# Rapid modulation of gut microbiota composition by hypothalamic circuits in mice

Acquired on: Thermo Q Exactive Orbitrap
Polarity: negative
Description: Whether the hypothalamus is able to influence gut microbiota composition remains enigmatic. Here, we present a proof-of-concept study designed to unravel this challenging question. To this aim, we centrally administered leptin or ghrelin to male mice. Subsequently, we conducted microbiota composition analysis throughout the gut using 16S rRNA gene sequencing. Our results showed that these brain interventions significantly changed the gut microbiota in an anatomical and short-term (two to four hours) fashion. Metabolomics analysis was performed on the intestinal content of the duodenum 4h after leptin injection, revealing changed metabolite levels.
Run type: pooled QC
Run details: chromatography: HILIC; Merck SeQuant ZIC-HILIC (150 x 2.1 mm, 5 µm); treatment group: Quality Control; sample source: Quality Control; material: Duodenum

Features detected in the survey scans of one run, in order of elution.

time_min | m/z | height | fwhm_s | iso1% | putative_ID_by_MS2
1.83 | 259.1296 | 3.2e6 | 10 | - |
1.83 | 192.0344 | 1.6e6 | 13 | 6 |
1.83 | 241.1196 | 1.3e6 | 13 | - |
1.88 | 514.2835 | 8.9e6 | 23 | 29 |
1.88 | 201.0887 | 4.1e6 | 13 | - |
1.88 | 293.0630 | 1.6e6 | 13 | - |
1.88 | 346.1693 | 1.5e6 | 13 | 14 |
1.88 | 267.0273 | 1.2e6 | 10 | - |
1.88 | 274.0386 | 1.2e6 | 13 | - |
1.88 | 247.0281 | 1.0e6 | 13 | - |
1.94 | 117.0207 | 4.2e8 | 10 | 6 |
1.94 | 91.0043 | 6.0e7 | 13 | 3 |
1.94 | 111.0213 | 7.8e6 | 13 | - |
1.94 | 482.2939 | 2.0e6 | 13 | 28 |
1.94 | 478.2627 | 1.9e6 | 13 | - |
1.94 | 351.0907 | 1.6e6 | 10 | - | C17H19O6S-
1.94 | 193.0183 | 1.1e6 | 13 | - |
1.94 | 175.0257 | 1.1e6 | 23 | - |
1.99 | 90.0284 | 2.3e6 | 23 | - |
1.99 | 178.8813 | 1.0e6 | 13 | - |
2.05 | 264.0182 | 2.3e7 | 13 | - |
2.05 | 129.0207 | 6.5e6 | 13 | 6 |
2.05 | 99.0097 | 6.1e6 | 20 | 4 |
2.05 | 323.0620 | 5.1e6 | 13 | 16 |
2.05 | 208.9864 | 4.6e6 | 10 | - |
2.05 | 231.9924 | 1.6e6 | 13 | - |
2.10 | 241.0125 | 7.3e7 | 10 | 8 |
2.10 | 173.0101 | 6.9e7 | 10 | 6 |
2.10 | 219.0152 | 4.3e7 | 10 | 8 |
2.10 | 142.9997 | 3.3e7 | 13 | 6 |
2.10 | 205.0360 | 2.8e7 | 10 | 7 |
2.10 | 295.0671 | 2.6e7 | 13 | 11 |
2.10 | 251.0410 | 2.3e7 | 10 | 8 |
2.10 | 263.0407 | 1.5e7 | 13 | 9 |
2.10 | 268.0308 | 1.3e7 | 13 | 8 |
2.10 | 112.9893 | 6.3e6 | 13 | - |
2.10 | 145.0154 | 5.3e6 | 13 | - |
2.10 | 126.9542 | 5.2e6 | 10 | - |
2.10 | 319.0282 | 3.1e6 | 13 | - |
2.10 | 116.0366 | 3.1e6 | 13 | 6 |
2.10 | 75.0090 | 2.3e6 | 16 | - |
2.10 | 236.0051 | 2.1e6 | 13 | - |
2.10 | 332.9787 | 1.7e6 | 13 | - |
2.10 | 210.9836 | 1.5e6 | 13 | - |
2.10 | 85.0300 | 1.2e6 | 13 | - |
2.10 | 68.9958 | 1.1e6 | 26 | - |
2.10 | 334.9756 | 9.3e5 | 10 | - |
2.16 | 91.0044 | 7.3e7 | 20 | 2 |
2.16 | 305.0699 | 1.1e6 | 16 | - | C12H17O7S-
2.21 | 161.0466 | 4.6e6 | 13 | - | C6H9O5-
2.32 | 91.0043 | 6.9e7 | 13 | - |
2.32 | 188.0030 | 1.8e6 | 13 | - |
2.32 | 376.1438 | 9.8e5 | 20 | 17 |
2.38 | 115.0050 | 8.2e7 | 17 | 4 |
2.38 | 231.0149 | 2.5e7 | 10 | 10 |
2.38 | 160.0626 | 1.2e7 | 10 | 6 |
2.38 | 71.0139 | 5.5e6 | 13 | 3 |
2.38 | 161.0102 | 3.1e6 | 17 | 5 |
2.38 | 387.2025 | 2.8e6 | 17 | 20 | C19H31O8-
2.38 | 179.0393 | 2.5e6 | 13 | - |
2.38 | 817.5040 | 2.5e6 | 13 | 50 |
2.38 | 429.2130 | 1.6e6 | 17 | 22 |
2.38 | 232.0651 | 1.4e6 | 13 | 10 |
2.38 | 351.0181 | 1.2e6 | 13 | - |
2.38 | 276.0723 | 9.9e5 | 10 | - |
2.38 | 388.1799 | 9.8e5 | 13 | 24 |
2.49 | 196.9769 | 5.5e7 | 13 | 4 |
2.54 | 87.0093 | 7.1e6 | 20 | 6 |
2.54 | 343.1624 | 2.3e6 | 13 | 18 |
2.54 | 86.0001 | 1.3e6 | 49 | - |
2.54 | 406.1581 | 1.2e6 | 13 | - |
2.60 | 510.2527 | 1.2e7 | 13 | 28 |
2.60 | 61.9883 | 9.7e6 | 13 | - |
2.60 | 126.9372 | 4.9e6 | 13 | 2 |
2.60 | 515.2679 | 4.6e6 | 10 | 30 |
2.60 | 494.2577 | 4.4e6 | 17 | 26 |
2.60 | 392.1386 | 4.0e6 | 13 | 17 |
2.60 | 415.1974 | 2.9e6 | 17 | 22 | C20H31O9-
2.60 | 217.0180 | 2.9e6 | 13 | - |
2.60 | 80.9753 | 2.4e6 | 13 | - |
2.60 | 237.0805 | 2.2e6 | 13 | 9 | C9H17O5S-
2.60 | 393.0651 | 2.1e6 | 17 | 21 |
2.60 | 159.0310 | 2.0e6 | 13 | - |
2.60 | 769.5057 | 2.0e6 | 13 | 48 |
2.60 | 554.3164 | 1.9e6 | 13 | 35 |
2.60 | 145.0518 | 1.4e6 | 13 | - |
2.60 | 367.0133 | 1.4e6 | 13 | 19 |
2.60 | 319.0971 | 1.4e6 | 10 | - |
2.60 | 133.0518 | 1.4e6 | 10 | - |
2.60 | 226.9969 | 1.3e6 | 30 | - |
2.60 | 262.0024 | 1.2e6 | 13 | - |
2.60 | 771.5208 | 1.2e6 | 13 | 43 |
2.66 | 496.2739 | 3.7e7 | 20 | 28 |
2.66 | 273.0073 | 1.6e7 | 16 | 10 |
2.66 | 364.1800 | 3.2e6 | 13 | 17 |
2.66 | 187.0732 | 3.0e6 | 13 | - |
2.66 | 242.9969 | 3.0e6 | 13 | 8 |
2.66 | 84.9517 | 2.0e6 | 10 | - |
2.66 | 290.1067 | 1.3e6 | 13 | - |
2.66 | 223.0650 | 9.7e5 | 13 | - |
2.71 | 464.3017 | 3.3e6 | 16 | 30 | glycocholic acid, C26H43NO6 [M-H]-
2.71 | 68.9958 | 1.0e6 | 30 | - |
2.82 | 128.0366 | 2.8e7 | 16 | 5 |
2.82 | 182.0466 | 5.0e6 | 19 | 8 |
2.87 | 160.0449 | 5.2e7 | 13 | 2 |
2.87 | 92.0077 | 1.8e6 | 65 | - |
2.87 | 344.0399 | 1.7e6 | 16 | 9 |
2.87 | 321.0949 | 9.8e5 | 19 | - |
2.93 | 481.2077 | 4.4e6 | 13 | 24 |
2.93 | 164.0520 | 3.9e6 | 13 | 3 |
2.93 | 119.0362 | 1.9e6 | 13 | - |
2.98 | 231.0989 | 1.6e6 | 13 | - |
2.98 | 245.0125 | 1.3e6 | 16 | 11 |
2.98 | 159.0309 | 1.3e6 | 13 | - |
3.04 | 206.0464 | 2.2e7 | 10 | 10 |
3.04 | 242.0228 | 3.1e6 | 13 | 10 |
3.04 | 269.0412 | 1.7e6 | 13 | - | C10H9N2O7-
3.04 | 318.0290 | 1.4e6 | 10 | - |
3.09 | 333.9582 | 1.4e6 | 13 | - |
3.19 | 91.0043 | 7.7e7 | 49 | - |
3.19 | 110.9771 | 2.3e7 | 23 | - |
3.19 | 112.9729 | 1.0e6 | 23 | - |
3.25 | 126.9063 | 6.8e7 | 16 | - |
3.25 | 172.9113 | 2.0e6 | 13 | - |
3.30 | 512.2691 | 3.5e8 | 13 | 30 | C26H42NO7S-
3.30 | 196.9769 | 2.0e7 | 10 | 4 |
3.30 | 103.0047 | 5.4e6 | 10 | 3 |
3.30 | 61.9882 | 4.4e6 | 10 | - |
3.30 | 333.0074 | 2.2e6 | 10 | - |
3.30 | 223.0650 | 1.7e6 | 13 | - |
3.30 | 246.9918 | 1.6e6 | 13 | - |
3.30 | 128.0705 | 1.4e6 | 13 | - |
3.30 | 261.0071 | 1.0e6 | 13 | - | C9H9O7S-
3.36 | 498.2897 | 1.1e8 | 13 | 30 |
3.36 | 496.2737 | 2.9e7 | 13 | 26 |
3.36 | 510.2526 | 6.7e6 | 13 | 28 |
3.36 | 126.9372 | 1.7e6 | 36 | - |
3.36 | 545.2774 | 1.3e6 | 13 | - |
3.36 | 275.0229 | 1.1e6 | 13 | - |
3.36 | 320.1173 | 9.7e5 | 13 | - |
3.36 | 494.2578 | 9.6e5 | 13 | 23 |
3.41 | 189.0413 | 3.1e6 | 13 | 8 |
3.41 | 381.1015 | 2.5e6 | 16 | 17 |
3.41 | 86.0001 | 1.5e6 | 42 | - |
3.41 | 365.0704 | 1.2e6 | 13 | 21 |
3.41 | 199.0731 | 1.2e6 | 13 | - |
3.41 | 375.1664 | 9.4e5 | 13 | - |
3.47 | 92.0077 | 1.8e6 | 23 | - |
3.47 | 687.3562 | 1.1e6 | 16 | 37 |
3.52 | 188.0573 | 2.5e7 | 16 | 8 |
3.52 | 146.0471 | 1.2e7 | 17 | 5 |
3.52 | 185.0231 | 4.1e6 | 13 | 5 |
3.58 | 195.0518 | 6.5e6 | 17 | 7 |
3.58 | 149.0466 | 2.5e6 | 20 | 5 |
3.58 | 103.0047 | 1.8e6 | 23 | - |
3.63 | 91.0043 | 7.9e7 | 30 | - |
3.63 | 209.0421 | 1.1e6 | 17 | 8 |
3.69 | 146.0293 | 6.8e6 | 16 | - |
3.69 | 212.0418 | 2.0e6 | 20 | 6 |
3.69 | 132.8691 | 1.3e6 | 26 | - |
3.69 | 351.0691 | 1.3e6 | 17 | 13 |
3.74 | 89.0250 | 1.3e7 | 43 | - |
3.74 | 254.0153 | 1.0e6 | 20 | 6 |
3.80 | 61.9883 | 1.2e7 | 30 | - |
3.91 | 61.9883 | 2.7e6 | 13 | - |
4.01 | 68.9958 | 1.0e6 | 43 | - |
4.01 | 498.3050 | 9.9e5 | 36 | 40 |
4.07 | 91.0026 | 1.3e6 | 26 | - |
4.34 | 512.2689 | 4.5e7 | 20 | 29 | C26H42NO7S-
4.40 | 496.2733 | 3.2e6 | 30 | 32 |
4.40 | 212.0029 | 1.9e6 | 13 | - |
4.40 | 515.2675 | 1.3e6 | 16 | - |
4.40 | 312.0948 | 1.0e6 | 20 | 11 |
4.45 | 494.2578 | 1.4e6 | 13 | 30 |
4.51 | 137.0367 | 1.4e6 | 16 | - |
4.51 | 554.3163 | 1.2e6 | 19 | 34 |
4.51 | 86.0001 | 9.3e5 | 36 | - |
4.56 | 89.0250 | 8.4e6 | 29 | - |
4.56 | 136.0357 | 5.5e6 | 13 | - |
4.56 | 174.0417 | 4.0e6 | 16 | 7 |
4.56 | 181.0377 | 2.6e6 | 16 | 6 |
4.56 | 279.9953 | 1.5e6 | 16 | 9 |
4.56 | 136.0294 | 1.4e6 | 16 | - |
4.61 | 747.5192 | 2.1e6 | 23 | 44 |
4.67 | 254.9817 | 7.2e6 | 26 | 6 | C6H7O9S-
4.72 | 146.0293 | 2.4e6 | 62 | - |
4.72 | 149.0466 | 2.4e6 | 32 | - |
4.72 | 212.0418 | 1.5e6 | 29 | 8 |
4.72 | 134.0485 | 1.2e6 | 16 | 7 |
4.83 | 91.0044 | 7.9e7 | 39 | - |
4.83 | 89.0251 | 8.9e6 | 36 | - |
4.83 | 187.0732 | 5.9e6 | 20 | 7 |
4.83 | 126.9372 | 1.5e6 | 46 | 3 |
4.88 | 185.0230 | 6.5e6 | 26 | - |
4.88 | 147.0311 | 3.9e6 | 29 | 5 |
4.88 | 135.9721 | 2.6e6 | 46 | - |
4.88 | 187.0200 | 1.9e6 | 29 | - |
4.88 | 86.0001 | 1.4e6 | 29 | - |
4.88 | 132.8691 | 1.2e6 | 16 | - |
4.88 | 68.9958 | 1.1e6 | 26 | - |
4.94 | 195.0517 | 6.4e6 | 33 | 5 |
4.94 | 105.0205 | 5.0e6 | 26 | 3 |
4.94 | 61.9882 | 4.8e6 | 29 | - |
4.94 | 226.9969 | 4.3e6 | 20 | 5 |
4.94 | 404.1928 | 1.2e6 | 16 | 19 |
4.94 | 254.0153 | 1.2e6 | 23 | 6 |
4.94 | 421.1364 | 1.2e6 | 16 | 19 |
4.99 | 117.0206 | 1.6e6 | 98 | - |
4.99 | 291.0984 | 9.6e5 | 16 | 13 |
5.05 | 279.0388 | 9.2e6 | 16 | 10 |
5.05 | 306.0578 | 6.4e6 | 16 | 9 |
5.10 | 289.0676 | 1.9e7 | 16 | 10 |
5.10 | 243.0623 | 1.1e7 | 16 | 9 |
5.10 | 395.0957 | 2.9e6 | 16 | 16 |
5.10 | 349.0889 | 1.2e6 | 16 | 14 |
5.16 | 151.0273 | 9.7e7 | 16 | 6 |
5.16 | 91.0044 | 8.1e7 | 29 | 2 |
5.16 | 758.3570 | 3.0e6 | 20 | 39 |
5.16 | 303.0594 | 2.6e6 | 13 | 10 |
5.16 | 152.0243 | 1.3e6 | 13 | 6 |
5.16 | 214.0223 | 1.3e6 | 20 | - |
5.21 | 666.3183 | 3.5e6 | 16 | 37 |
5.27 | 68.9958 | 9.6e5 | 42 | - |
5.32 | 173.0576 | 2.2e6 | 16 | 7 |
5.37 | 173.0100 | 5.5e6 | 32 | 6 | C6H5O6-
5.37 | 61.9882 | 1.3e6 | 19 | - |
5.37 | 129.0206 | 1.1e6 | 52 | 5 |
5.59 | 92.0076 | 1.9e6 | 39 | - |
5.80 | 91.0043 | 8.3e7 | 39 | - |
5.86 | 133.0154 | 1.5e6 | 29 | - |
5.91 | 514.2848 | 1.7e8 | 29 | 30 |
6.02 | 357.0797 | 1.8e6 | 10 | - |
6.08 | 512.2692 | 1.2e8 | 13 | 30 | C26H42NO7S-
6.13 | 510.2527 | 2.8e6 | 13 | 27 |
6.13 | 487.2369 | 2.4e6 | 10 | - |
6.19 | 91.0043 | 9.3e7 | 23 | 2 |
6.19 | 133.0155 | 2.1e7 | 16 | 4 |
6.19 | 203.0680 | 2.6e6 | 13 | - |
6.19 | 61.9882 | 1.6e6 | 23 | - |
6.19 | 105.0204 | 1.3e6 | 43 | - |
6.24 | 209.0673 | 5.9e6 | 13 | 6 |
6.24 | 762.3886 | 9.3e5 | 10 | 43 |
6.63 | 766.5419 | 1.8e6 | 13 | 46 |
6.79 | 742.5402 | 1.5e6 | 13 | 43 |
7.00 | 514.2847 | 4.8e8 | 19 | 30 |
7.00 | 128.5744 | 2.0e6 | 16 | - |
7.00 | 112.9884 | 1.8e6 | 35 | - |
7.11 | 512.2680 | 3.4e6 | 13 | 30 | C26H42NO7S-
7.11 | 313.0233 | 2.2e6 | 13 | - |
7.11 | 528.2622 | 1.2e6 | 13 | 24 |
7.17 | 91.0043 | 1.3e8 | 13 | - |
7.17 | 237.0255 | 5.2e6 | 42 | 8 |
7.17 | 530.2785 | 2.2e6 | 16 | 30 |
7.17 | 180.9821 | 1.1e6 | 13 | - |
7.22 | 228.9944 | 2.8e7 | 62 | - |
7.22 | 89.0251 | 1.3e7 | 42 | 3 |
7.22 | 112.9869 | 8.8e6 | 65 | - |
7.22 | 117.0206 | 6.6e6 | 55 | 5 |
7.22 | 173.0100 | 4.7e6 | 49 | 7 |
7.22 | 61.9883 | 4.2e6 | 16 | - |
7.22 | 99.0097 | 2.4e6 | 39 | - |
7.22 | 129.0206 | 2.3e6 | 39 | - |
7.22 | 195.0517 | 2.1e6 | 39 | 6 |
7.22 | 142.9997 | 1.6e6 | 55 | 8 |
7.22 | 325.0413 | 1.3e6 | 39 | - |
7.22 | 111.0101 | 1.3e6 | 39 | - |
7.22 | 145.0154 | 1.2e6 | 39 | - |
7.22 | 146.0293 | 1.2e6 | 42 | - |
7.22 | 255.0187 | 1.1e6 | 39 | - |
7.27 | 166.0190 | 7.8e6 | 13 | 5 |
7.27 | 358.0450 | 1.1e6 | 13 | - |
7.33 | 91.0044 | 1.3e8 | 16 | - |
7.33 | 270.9457 | 2.5e7 | 16 | 7 |
7.33 | 197.0674 | 2.6e6 | 13 | 5 |
7.33 | 151.0623 | 2.3e6 | 13 | - |
7.33 | 288.6192 | 2.3e6 | 13 | 32 |
7.33 | 232.9856 | 1.3e6 | 10 | - |
7.33 | 199.9974 | 1.2e6 | 16 | 14 |
7.38 | 267.0734 | 9.4e7 | 13 | 11 |
7.38 | 133.0155 | 2.8e7 | 55 | 4 |
7.38 | 80.9173 | 4.2e6 | 13 | - |
7.38 | 78.9192 | 3.9e6 | 13 | - |
7.38 | 313.0788 | 3.5e6 | 13 | - | C11H13N4O7-
7.38 | 254.9510 | 1.2e6 | 16 | - |
7.38 | 256.9489 | 1.2e6 | 16 | - |
7.44 | 495.1186 | 3.2e6 | 13 | 24 |
7.44 | 348.0872 | 2.3e6 | 20 | 15 |
7.44 | 331.0341 | 1.9e6 | 13 | - |
7.44 | 139.0082 | 1.8e6 | 13 | 5 |
7.44 | 191.0205 | 1.5e6 | 39 | 9 |
7.49 | 80.9655 | 1.2e6 | 10 | - |
7.49 | 266.0878 | 1.1e6 | 13 | 22 |
7.49 | 786.5312 | 1.0e6 | 16 | 42 |
7.55 | 553.1008 | 8.0e6 | 13 | 25 |
7.55 | 183.0339 | 3.6e6 | 10 | - |
7.55 | 126.9372 | 1.2e6 | 59 | - |
7.60 | 175.0257 | 2.3e7 | 16 | - | C6H7O6-
7.60 | 254.0155 | 1.5e7 | 39 | - |
7.60 | 226.9970 | 1.4e7 | 23 | - |
7.60 | 530.2784 | 7.8e6 | 13 | 29 |
7.60 | 61.9883 | 4.1e6 | 23 | - |
7.60 | 152.0034 | 1.6e6 | 10 | - |
7.60 | 619.2905 | 1.4e6 | 10 | - |
7.60 | 236.0050 | 1.0e6 | 52 | - |
7.60 | 225.0079 | 9.4e5 | 10 | - |
7.66 | 124.9927 | 3.8e7 | 10 | - |
7.66 | 436.2834 | 4.5e6 | 10 | - | C21H43NO6P-
7.66 | 229.1560 | 3.3e6 | 13 | 11 |
7.66 | 229.9976 | 1.1e6 | 62 | - |
7.71 | 91.0044 | 1.5e8 | 13 | 0 |
7.71 | 301.0235 | 7.0e6 | 13 | - |
7.71 | 476.2780 | 5.6e6 | 13 | 24 | LPE 18:2, C23H44NO7P [M-H]-
7.71 | 132.8691 | 1.5e6 | 20 | - |
7.76 | 367.0521 | 1.2e6 | 16 | 13 |
7.82 | 175.0258 | 5.4e8 | 13 | 7 |
7.82 | 351.0573 | 6.9e7 | 13 | 12 | C12H15O12-
7.82 | 480.3091 | 1.2e7 | 13 | 24 |
7.82 | 238.0207 | 1.2e7 | 16 | 6 |
7.82 | 309.0462 | 7.1e6 | 16 | 11 |
7.82 | 115.0049 | 4.1e6 | 16 | 3 |
7.82 | 478.2937 | 3.2e6 | 13 | 23 | LPE 18:1, C23H46NO7P [M-H]-
7.82 | 289.0174 | 1.8e6 | 16 | 12 |
7.87 | 91.0043 | 1.5e8 | 39 | 0 |
7.87 | 452.2780 | 1.3e7 | 13 | 21 | LPE 16:0, C21H44NO7P [M-H]-
7.87 | 211.0020 | 3.6e6 | 23 | 7 |
7.87 | 219.0150 | 2.2e6 | 59 | - |
7.87 | 175.0321 | 1.6e6 | 19 | - |
7.87 | 266.0878 | 1.4e6 | 20 | - | C9H16NO8-
7.87 | 243.0621 | 1.0e6 | 13 | - |
7.87 | 571.2893 | 1.0e6 | 10 | - | LPI 16:0, C25H49O12P [M-H]-
7.98 | 226.9969 | 4.3e6 | 10 | - |
7.98 | 61.9883 | 3.8e6 | 16 | - |
7.98 | 80.9652 | 1.5e6 | 23 | - |
7.98 | 314.2085 | 1.3e6 | 20 | 16 |
8.04 | 301.0235 | 6.1e6 | 10 | - |
8.04 | 288.6194 | 4.8e6 | 10 | 30 |
8.09 | 124.9927 | 2.8e7 | 14 | 2 |
8.09 | 80.9655 | 1.7e7 | 10 | - |
8.15 | 826.5619 | 3.4e6 | 10 | 51 |
8.15 | 382.1006 | 2.4e6 | 14 | 14 | C14H16N5O8-
8.15 | 854.5948 | 1.3e6 | 14 | 47 |
8.21 | 215.1405 | 1.6e6 | 10 | - |
8.26 | 300.1928 | 3.8e6 | 13 | 13 |
8.26 | 179.0571 | 2.6e6 | 13 | 6 |
8.26 | 225.0621 | 2.4e6 | 17 | 7 |
8.32 | 164.0727 | 2.1e7 | 13 | - |
8.32 | 802.5624 | 4.3e6 | 16 | 47 | PC 34:2, C42H80NO8P [M+HCOO]-
8.32 | 830.5927 | 1.6e6 | 16 | 53 | PC 36:2, C44H84NO8P [M+HCOO]-
8.43 | 194.1041 | 3.9e7 | 13 | 8 |
8.48 | 295.6089 | 1.8e6 | 16 | 29 |
8.53 | 130.0886 | 5.0e6 | 16 | 5 |
8.53 | 286.1770 | 4.6e6 | 13 | 12 |
8.53 | 330.2034 | 4.3e6 | 13 | 16 |
8.53 | 371.2301 | 4.2e6 | 13 | 19 |
8.53 | 318.1493 | 2.2e6 | 9 | 11 |
8.53 | 357.2144 | 2.1e6 | 13 | 13 |
8.53 | 173.0100 | 1.4e6 | 16 | 7 | C6H5O6-
8.53 | 427.2562 | 1.3e6 | 13 | - | C20H35N4O6-
8.53 | 266.0878 | 1.1e6 | 13 | - | C9H16NO8-
8.53 | 383.2299 | 1.1e6 | 13 | 23 |
8.53 | 261.1241 | 9.9e5 | 13 | 15 |
8.53 | 91.0013 | 9.9e5 | 39 | - |
8.59 | 133.0155 | 3.4e7 | 19 | 4 |
8.59 | 105.0205 | 2.5e6 | 19 | 3 |
8.59 | 364.1878 | 2.0e6 | 13 | 17 |
8.59 | 235.1090 | 1.1e6 | 10 | - |
8.59 | 358.1984 | 9.6e5 | 13 | 18 |
8.64 | 112.9869 | 5.9e6 | 49 | 2 |
8.64 | 61.9883 | 3.7e6 | 16 | - |
8.64 | 92.0077 | 3.4e6 | 26 | 1 |
8.64 | 283.0781 | 1.4e6 | 13 | 10 |
8.64 | 254.0153 | 9.7e5 | 13 | - |
8.69 | 182.9894 | 2.5e7 | 49 | 3 |
8.69 | 228.9944 | 1.7e7 | 52 | 5 |
8.69 | 201.1252 | 1.0e7 | 13 | 9 |
8.69 | 387.2250 | 1.2e6 | 10 | - |
8.69 | 128.0366 | 1.1e6 | 26 | - |
8.69 | 468.2826 | 1.0e6 | 13 | 24 |
8.75 | 437.2172 | 1.7e6 | 16 | 18 |
8.75 | 401.2407 | 1.6e6 | 13 | 21 |
8.75 | 235.0726 | 1.6e6 | 10 | - |
8.75 | 366.1802 | 1.4e6 | 13 | 16 |
8.75 | 316.1879 | 1.3e6 | 13 | - |
8.80 | 167.0221 | 4.4e7 | 10 | 6 |
8.80 | 747.5669 | 5.0e6 | 13 | 45 |
8.80 | 80.9752 | 5.0e6 | 10 | - |
8.80 | 737.5383 | 1.6e6 | 13 | 47 |
8.80 | 288.6193 | 1.2e6 | 16 | 31 |
8.86 | 91.0044 | 1.5e8 | 91 | - |
8.86 | 414.2358 | 5.9e6 | 10 | 18 | C18H32N5O6-
8.86 | 450.2123 | 3.4e6 | 10 | - | C18H33ClN5O6-
8.86 | 235.1091 | 1.8e6 | 10 | - |
8.86 | 588.3307 | 1.1e6 | 10 | 31 |
8.91 | 217.0490 | 2.2e7 | 13 | 6 |
8.91 | 82.9724 | 8.1e6 | 13 | - |
8.91 | 175.0257 | 6.8e6 | 33 | 6 | C6H7O6-
8.91 | 226.9969 | 5.9e6 | 33 | 6 |
8.91 | 357.0893 | 2.2e6 | 23 | 12 |
8.91 | 282.0843 | 2.1e6 | 13 | - |
8.91 | 181.0727 | 1.4e6 | 13 | - |
